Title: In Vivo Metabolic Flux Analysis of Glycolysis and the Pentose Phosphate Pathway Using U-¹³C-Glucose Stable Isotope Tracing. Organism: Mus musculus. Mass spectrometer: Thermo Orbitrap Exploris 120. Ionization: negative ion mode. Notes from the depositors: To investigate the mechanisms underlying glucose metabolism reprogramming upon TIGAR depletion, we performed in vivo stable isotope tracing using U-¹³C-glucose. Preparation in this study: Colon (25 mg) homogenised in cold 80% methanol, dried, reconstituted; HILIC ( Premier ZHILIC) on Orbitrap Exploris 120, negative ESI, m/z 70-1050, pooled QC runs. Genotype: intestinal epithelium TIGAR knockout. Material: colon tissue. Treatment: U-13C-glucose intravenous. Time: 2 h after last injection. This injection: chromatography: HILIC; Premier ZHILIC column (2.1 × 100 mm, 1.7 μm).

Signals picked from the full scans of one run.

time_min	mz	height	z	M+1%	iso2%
1.36	153.0306	9.0e5	1	13	-
1.36	197.0229	1.5e6	-	-	-
1.36	325.0654	5.5e5	1	16	-
1.37	360.0008	1.3e6	1	13	5
1.37	112.9856	4.6e5	-	-	-
1.37	509.1139	3.6e5	1	23	-
1.37	299.9799	3.3e5	1	16	-
1.37	306.0579	1.6e6	1	13	-
1.37	248.0790	8.8e5	-	-	-
1.37	359.0030	7.8e5	1	12	60
1.37	543.0514	5.1e5	1	55	31
1.37	525.0876	4.9e5	1	21	-
1.37	293.1799	3.8e5	-	-	-
1.37	566.0311	3.0e5	1	21	-
1.37	298.9820	2.8e5	-	-	-
1.37	250.0857	2.7e5	-	-	-
1.37	335.9566	2.3e5	-	-	-
1.38	152.0353	1.2e6	1	11	10
1.38	246.0724	1.1e6	-	-	-
1.38	140.0353	5.6e5	1	11	-
1.38	249.0824	5.5e5	-	-	-
1.38	244.0596	4.6e5	-	-	-
1.38	325.0528	3.6e5	1	19	17
1.38	228.0514	2.4e5	-	-	-
1.38	158.9391	1.9e6	-	-	-
1.38	177.0339	1.0e6	-	-	-
1.38	247.0757	8.3e5	-	-	-
1.38	159.9392	3.7e5	-	-	-
1.38	82.0298	3.3e5	-	-	-
1.38	114.9493	3.2e5	-	-	-
1.38	182.0459	2.4e5	-	-	-
1.39	265.1479	1.2e6	-	-	-
1.39	112.0516	5.9e5	-	-	-
1.39	572.2185	2.4e5	-	-	-
1.39	436.0178	9.5e5	-	-	-
1.39	401.0826	6.0e5	1	16	-
1.39	417.0567	5.7e5	1	15	-
1.39	437.0150	3.5e5	-	-	-
1.40	202.0788	9.6e5	1	14	-
1.40	435.0204	8.8e5	-	-	-
1.40	235.9565	5.3e5	-	-	-
1.40	203.0866	4.7e5	-	-	-
1.40	80.9652	4.4e5	-	-	-
1.40	324.9770	4.0e5	-	-	-
1.40	73.0295	3.5e5	-	-	-
1.40	340.9930	2.7e5	-	-	-
1.40	572.0566	5.4e5	1	21	-
1.40	89.0244	4.9e5	-	-	-
1.40	343.9876	3.7e5	-	-	-
1.40	339.1999	3.0e5	-	-	-
1.40	196.0196	3.0e5	-	-	-
1.40	114.9341	1.5e6	-	-	-
1.40	92.0254	1.2e6	-	-	-
1.40	379.1007	1.2e6	1	19	-
1.40	136.0283	6.7e5	-	-	-
1.41	194.9058	1.3e6	-	-	-
1.41	99.9258	4.4e5	-	-	-
1.41	110.0248	1.2e6	-	-	-
1.41	168.9894	9.4e5	-	-	-
1.42	92.0254	1.4e6	1	6	-
1.42	405.2681	2.4e5	-	-	-
1.42	326.9895	1.8e6	1	15	42
1.42	136.0283	6.7e5	1	12	-
1.42	227.9255	3.6e5	-	-	-
1.42	464.0254	3.6e5	-	-	-
1.42	655.9841	2.6e5	-	-	-
1.43	235.9566	1.4e6	1	15	-
1.43	232.9620	7.9e5	1	8	-
1.43	217.0217	7.5e5	-	-	-
1.43	486.0075	4.4e5	-	-	-
1.43	463.0280	3.2e5	-	-	-
1.43	793.0217	2.6e5	1	55	29
1.43	309.0257	9.5e5	-	-	-
1.43	571.2890	6.3e5	1	31	11
1.43	181.0506	5.3e5	1	8	-
1.43	501.9814	2.8e5	1	34	-
1.43	656.9818	2.7e5	-	-	-
1.43	792.0231	2.3e5	-	-	-
1.44	194.9059	1.8e6	-	-	-
1.44	364.9453	3.1e5	-	-	-
1.44	485.0100	2.8e5	-	-	-
1.44	250.9721	1.4e6	1	12	43
1.44	112.0517	1.2e6	1	6	6
1.44	121.0295	7.6e5	1	9	-
1.44	192.0666	3.9e5	1	16	-
1.44	365.9429	3.8e5	-	-	-
1.44	325.1843	2.8e5	-	-	-
1.45	251.9699	1.9e6	1	9	-
1.46	154.9474	4.2e5	-	-	-
1.46	172.9579	2.7e5	-	-	-
1.46	202.0721	2.3e5	-	-	-
1.48	117.9287	1.4e6	-	-	-
1.48	134.8947	6.9e5	-	-	-
1.49	229.9299	5.0e5	-	-	-
1.49	204.0336	2.4e5	-	-	-
1.51	271.9405	4.8e5	-	-	-
1.51	211.9193	3.0e5	-	-	-
1.51	89.0244	3.7e5	-	-	-
1.52	131.0714	4.3e5	-	-	-
1.52	236.9713	1.2e6	-	-	-
1.53	245.0779	2.3e5	1	13	-
1.54	201.0255	8.5e5	-	-	-
1.54	131.0714	8.0e5	1	12	7
1.54	112.0517	5.3e5	-	-	-
1.56	201.0255	8.2e5	-	-	-
1.56	146.9660	8.8e5	-	-	-
1.57	168.9893	8.1e5	-	-	-
1.57	161.9136	7.0e5	-	-	-
1.57	106.9184	3.7e5	-	-	-
1.57	171.8853	8.0e5	-	-	-
1.57	217.8782	5.2e5	-	-	-
1.57	73.0295	3.3e5	-	-	-
1.57	173.8824	3.1e5	-	-	-
1.58	112.0516	6.6e5	-	-	-
1.58	242.9203	2.4e5	-	-	-
1.58	240.9249	6.7e5	-	-	-
1.58	206.9745	2.4e5	-	-	-
1.59	106.9185	1.9e6	-	-	-
1.59	197.9064	1.6e6	1	7	53
1.59	225.9266	1.2e6	-	-	-
1.59	249.8920	9.1e5	-	-	-
1.59	235.8439	4.7e5	-	-	-
1.59	202.0788	9.2e5	1	14	-
1.59	247.8984	5.4e5	-	-	-
1.59	241.9227	5.4e5	-	-	-
1.59	203.0866	4.8e5	-	-	-
1.59	216.8803	3.0e5	-	-	-
1.60	134.0472	2.7e5	-	-	-
1.60	116.9286	1.9e6	-	-	-
1.60	171.8853	7.8e5	-	-	-
1.61	334.9780	5.1e5	1	12	38
1.61	335.9758	3.9e5	-	-	-
1.61	254.0154	1.2e6	1	6	-
1.61	146.9660	8.2e5	-	-	-
1.61	236.0048	5.1e5	-	-	-
1.61	89.0244	3.9e5	-	-	-
1.62	134.8947	4.1e5	-	-	-
1.62	153.0669	2.8e5	-	-	-
1.63	201.0255	9.8e5	-	-	-
1.63	99.0087	8.6e5	-	-	-
1.63	114.9341	3.2e5	-	-	-
1.63	167.9795	2.6e5	-	-	-
1.63	330.0269	3.6e5	1	18	-
1.63	329.0290	2.8e5	-	-	-
1.64	173.0091	1.4e6	1	8	1
1.64	226.9964	1.2e6	1	8	-
1.64	129.0194	7.9e5	1	7	-
1.64	142.9986	8.7e5	1	6	-
1.64	122.9758	2.4e5	-	-	-
1.64	289.9479	2.4e5	1	10	32
1.65	99.0088	9.6e5	-	-	-
1.65	290.9451	8.1e5	1	5	5
1.65	111.0088	4.3e5	1	8	-
1.65	112.9880	4.2e5	-	-	-
1.65	71.0138	3.6e5	1	6	-
1.65	149.9867	3.5e5	-	-	-
1.65	191.0197	2.4e5	1	9	-
1.65	228.9935	4.0e5	-	-	-
1.66	201.0255	1.0e6	-	-	-
1.66	112.9856	3.0e5	-	-	-
1.68	87.0087	3.2e5	1	7	-
1.68	72.9931	1.2e6	1	4	-
1.69	100.0040	4.9e5	-	-	-
1.69	89.0244	6.1e5	-	-	-
1.69	288.9294	4.4e5	-	-	-
1.70	198.9340	2.8e5	-	-	-
1.70	216.9447	2.6e5	-	-	-
1.71	99.0088	8.1e5	-	-	-
1.71	73.0295	2.3e5	-	-	-
1.72	168.9896	5.5e5	-	-	-
1.72	142.9986	4.6e5	-	-	-
1.73	99.0088	7.6e5	1	9	-
1.73	112.0517	5.8e5	-	-	-
1.73	211.9193	2.6e5	-	-	-
1.74	129.0194	4.3e5	-	-	-
1.75	191.9838	5.5e5	1	8	-
1.76	190.9860	2.4e5	1	9	-
1.77	141.0169	6.2e5	-	-	-
1.77	201.0255	1.5e6	-	-	-
1.77	173.0091	5.3e5	-	-	-
1.77	117.9287	8.6e5	-	-	-
1.77	191.9838	5.8e5	-	-	-
1.77	271.9404	4.3e5	-	-	-
1.78	229.9299	4.6e5	-	-	-
1.78	118.9269	2.4e5	-	-	-
1.79	194.9059	1.1e6	-	-	-
1.79	114.9341	4.1e5	-	-	-
1.79	406.8895	2.5e5	-	-	-
1.79	263.0231	2.4e5	1	15	-
1.80	191.9838	6.4e5	-	-	-
1.80	176.0135	2.8e5	-	-	-
1.81	180.0336	8.2e5	1	13	5
1.81	151.0261	6.1e5	-	-	-
1.82	80.9652	1.3e6	-	-	-
1.82	165.0141	1.1e6	-	-	-
1.82	291.8893	4.0e5	-	-	-
1.82	152.0295	3.1e5	-	-	-
1.82	418.9403	1.1e6	-	-	-
1.82	445.9592	7.2e5	-	-	-
1.82	278.9591	6.7e5	1	8	39
1.82	168.9894	6.0e5	-	-	-
1.82	279.9570	5.8e5	1	7	5
1.82	447.9545	3.7e5	-	-	-
1.82	293.8863	2.6e5	-	-	-
1.82	422.9320	2.4e5	1	24	-
1.83	546.9892	1.8e6	1	43	46
1.83	419.9380	1.7e6	-	-	-
1.83	138.0032	1.0e6	1	4	-
1.83	420.9359	7.7e5	-	-	-
1.83	421.9347	6.7e5	-	-	-
1.83	255.9125	2.8e5	-	-	-
1.83	364.9997	2.7e5	-	-	-
1.83	446.9563	2.5e5	-	-	-
1.83	442.9847	2.3e5	-	-	-
1.83	244.9330	8.6e5	1	3	-
1.83	349.0258	7.0e5	1	13	9
1.83	161.0027	2.5e5	-	-	-
1.84	152.0231	4.1e5	-	-	-
1.84	164.0177	2.7e5	-	-	-
1.84	80.9652	2.0e6	-	-	-
1.84	112.0516	6.0e5	-	-	-
1.84	202.0788	5.9e5	-	-	-
1.84	337.0337	4.1e5	1	12	-
1.84	407.9458	3.4e5	-	-	-
1.84	486.9746	3.3e5	-	-	-
1.84	134.0472	2.8e5	-	-	-
1.84	534.9970	2.8e5	1	48	38
1.85	164.0216	1.4e6	1	16	6
1.85	315.0518	5.1e5	1	12	-
1.85	79.9572	4.7e5	-	-	-
1.85	524.0023	4.6e5	-	-	-
1.85	164.0153	2.7e5	-	-	-
1.85	474.9823	2.3e5	-	-	-
1.85	267.9648	3.7e5	1	10	-
1.85	523.0047	3.0e5	-	-	-
1.86	108.0204	2.0e6	1	6	-
1.86	203.0866	2.9e5	-	-	-
1.86	251.9515	7.4e5	1	16	-
1.86	152.0232	5.9e5	1	10	-
1.86	512.0103	5.5e5	1	20	-
1.86	103.0037	5.5e5	-	-	-
1.86	248.9569	4.0e5	-	-	-
1.87	419.9980	8.0e5	1	13	7
1.87	194.9058	6.6e5	-	-	-
1.87	325.0416	6.1e5	1	16	-
1.87	419.0004	4.5e5	-	-	-
1.87	108.0204	2.1e6	-	-	-
1.87	326.9882	5.5e5	1	12	42
1.87	341.0154	2.5e5	1	16	-
1.87	327.9860	7.5e5	1	14	-
1.89	134.0472	3.0e5	1	8	-
1.90	249.0075	3.6e5	1	11	-
1.90	218.9583	2.8e5	1	10	-
1.91	201.0255	1.7e6	-	-	-
1.91	229.9299	3.4e5	-	-	-
1.91	271.9405	3.1e5	-	-	-
1.91	203.0231	2.5e5	-	-	-
1.91	186.1136	2.4e5	1	11	-
1.92	87.0087	5.0e5	-	-	-
1.92	99.0088	3.5e5	-	-	-
1.92	117.0557	2.5e5	-	-	-
1.93	283.0685	7.5e5	1	17	5
1.93	90.0188	5.9e5	-	-	-
1.93	168.9894	5.1e5	-	-	-
1.94	142.9986	6.8e5	1	8	-
1.95	117.9287	9.1e5	-	-	-
1.95	203.9474	3.4e5	1	18	-
1.95	173.0091	9.2e5	-	-	-
1.95	90.0188	8.4e5	-	-	-
1.95	99.0088	7.8e5	1	6	-
1.95	377.0714	3.7e5	-	-	-
1.95	112.9880	3.0e5	-	-	-
1.95	114.9493	2.5e5	-	-	-
1.96	71.0138	3.1e5	-	-	-
1.96	271.0869	8.2e5	-	-	-
1.96	142.9986	8.1e5	-	-	-
1.96	443.0355	6.2e5	-	-	-
1.96	112.0517	5.7e5	-	-	-
1.96	114.9341	5.2e5	-	-	-
1.96	191.0197	2.7e5	-	-	-
1.96	85.0295	2.5e5	-	-	-
1.96	366.9987	1.3e6	1	11	5
1.96	270.0836	1.2e6	-	-	-
1.96	592.0717	1.2e6	1	26	11
1.96	135.0312	1.1e6	1	6	-
1.96	557.1361	1.0e6	1	26	10
1.96	268.0708	8.1e5	-	-	-
1.96	591.0740	6.7e5	-	-	-
1.96	860.1538	5.0e5	1	62	39
1.96	859.1546	3.7e5	-	-	-
1.96	803.2350	3.1e5	1	45	18
1.97	272.0902	1.2e6	1	15	-
1.97	117.9287	1.1e6	1	8	-
1.97	173.0091	1.0e6	1	7	-
1.97	129.0194	4.5e5	-	-	-
1.97	88.0121	3.3e5	-	-	-
1.97	540.1711	2.3e5	1	34	-
1.97	158.9391	1.7e6	-	-	-
1.97	573.1102	8.9e5	1	29	10
1.97	168.9894	5.7e5	-	-	-
1.97	349.0765	3.6e5	-	-	-
1.97	330.0692	3.5e5	1	23	-
1.97	111.0088	2.8e5	-	-	-
1.98	145.0143	2.4e5	-	-	-
1.98	425.0627	2.3e5	-	-	-
1.98	409.0852	2.3e5	1	24	-
1.99	444.0326	5.6e5	-	-	-
1.99	384.0120	5.1e5	1	14	-
1.99	89.0244	6.3e5	-	-	-
1.99	383.0142	2.8e5	-	-	-
2.00	168.9894	4.9e5	-	-	-
2.00	134.0472	2.7e5	-	-	-
2.01	160.9358	6.9e5	-	-	-
2.01	220.0285	2.7e5	1	10	-
2.02	160.9355	7.7e5	-	-	-
2.04	159.9392	3.4e5	-	-	-
2.05	141.0169	7.1e5	-	-	-
2.05	159.9392	3.5e5	-	-	-
2.06	229.9299	3.3e5	-	-	-
2.06	142.9249	2.6e5	-	-	-
2.08	201.0255	1.8e6	-	-	-
2.08	141.0169	8.0e5	-	-	-
2.08	191.9838	6.4e5	-	-	-
2.08	203.0231	2.7e5	-	-	-
2.08	411.9355	2.5e5	-	-	-
2.09	249.0075	4.4e5	-	-	-
2.09	159.9392	4.1e5	-	-	-
2.09	271.9404	3.3e5	-	-	-
2.10	114.9493	2.4e5	-	-	-
2.11	147.0451	3.8e5	-	-	-
2.11	165.0750	3.2e5	-	-	-
2.12	168.9893	4.8e5	-	-	-
2.13	142.9249	3.0e5	-	-	-
2.13	293.1798	2.4e5	-	-	-
2.13	165.0750	5.4e5	-	-	-
2.14	117.9287	8.0e5	-	-	-
2.14	150.0421	5.2e5	-	-	-
2.14	340.0336	4.4e5	1	15	38
2.14	299.0210	2.4e5	1	14	-
2.14	341.0314	9.9e5	1	14	-
2.14	246.0748	3.7e5	1	15	-
2.14	445.0915	2.4e5	-	-	-
2.14	147.0452	9.8e5	1	14	-
2.14	159.9392	4.7e5	-	-	-
2.14	446.0891	4.6e5	1	19	-
2.14	142.9249	3.7e5	-	-	-
2.14	306.0834	3.3e5	1	13	14
2.14	134.0472	2.7e5	-	-	-
2.15	265.1479	7.7e5	1	17	-
2.15	322.0610	2.6e5	-	-	-
2.15	103.0401	1.4e6	-	-	-
2.15	280.0125	4.7e5	-	-	-
2.15	292.9427	3.1e5	-	-	-
2.16	165.0751	5.6e5	1	4	-
2.18	195.9058	3.2e5	1	14	-
2.19	238.9128	4.8e5	-	-	-
2.19	73.0295	2.3e5	-	-	-
2.19	117.9287	7.7e5	-	-	-
2.19	134.8947	4.0e5	-	-	-
2.19	114.9493	2.6e5	-	-	-
2.19	194.9058	2.0e6	-	-	-
2.19	160.9355	1.5e6	-	-	-
2.19	320.9556	6.0e5	1	6	-
2.20	170.8333	3.0e5	-	-	-
2.20	73.0295	2.6e5	-	-	-
2.20	168.9894	4.6e5	-	-	-
2.22	208.0649	2.8e5	-	-	-
2.22	154.9474	2.8e5	-	-	-
2.23	142.9986	5.1e5	1	7	-
2.23	71.0138	2.4e5	-	-	-
2.23	236.9713	1.6e6	-	-	-
2.23	141.0170	8.8e5	-	-	-
2.23	112.0517	5.9e5	-	-	-
2.23	160.0074	3.7e5	-	-	-
2.23	153.0305	3.1e5	-	-	-
2.23	238.9688	2.5e5	-	-	-
2.24	203.0231	3.5e5	-	-	-
2.24	217.0030	2.1e6	-	-	-
2.24	208.1190	6.7e5	-	-	-
2.24	339.0733	2.3e5	1	11	-
2.25	222.1347	6.9e5	1	10	-
2.25	204.1241	5.6e5	1	12	-
2.25	153.0306	5.8e5	-	-	-
2.25	398.2660	5.0e5	-	-	-
2.26	141.0169	7.1e5	-	-	-
2.26	293.2082	6.3e5	1	15	-
2.26	92.0345	2.6e5	-	-	-
2.26	323.2188	3.1e5	1	25	-
2.27	212.0904	8.2e5	1	9	-
2.27	153.0306	7.4e5	1	7	-
2.27	265.0366	6.7e5	1	9	-
2.27	112.0517	6.2e5	-	-	-
2.27	247.0260	3.8e5	1	11	-
2.27	299.1379	2.7e5	-	-	-
2.28	449.1939	1.0e6	1	16	-
2.28	283.1639	9.3e5	1	14	-
2.28	294.1559	7.7e5	1	12	-
2.28	272.0990	7.3e5	1	9	-
2.28	377.1228	6.7e5	-	-	-
2.28	306.0493	6.2e5	-	-	-
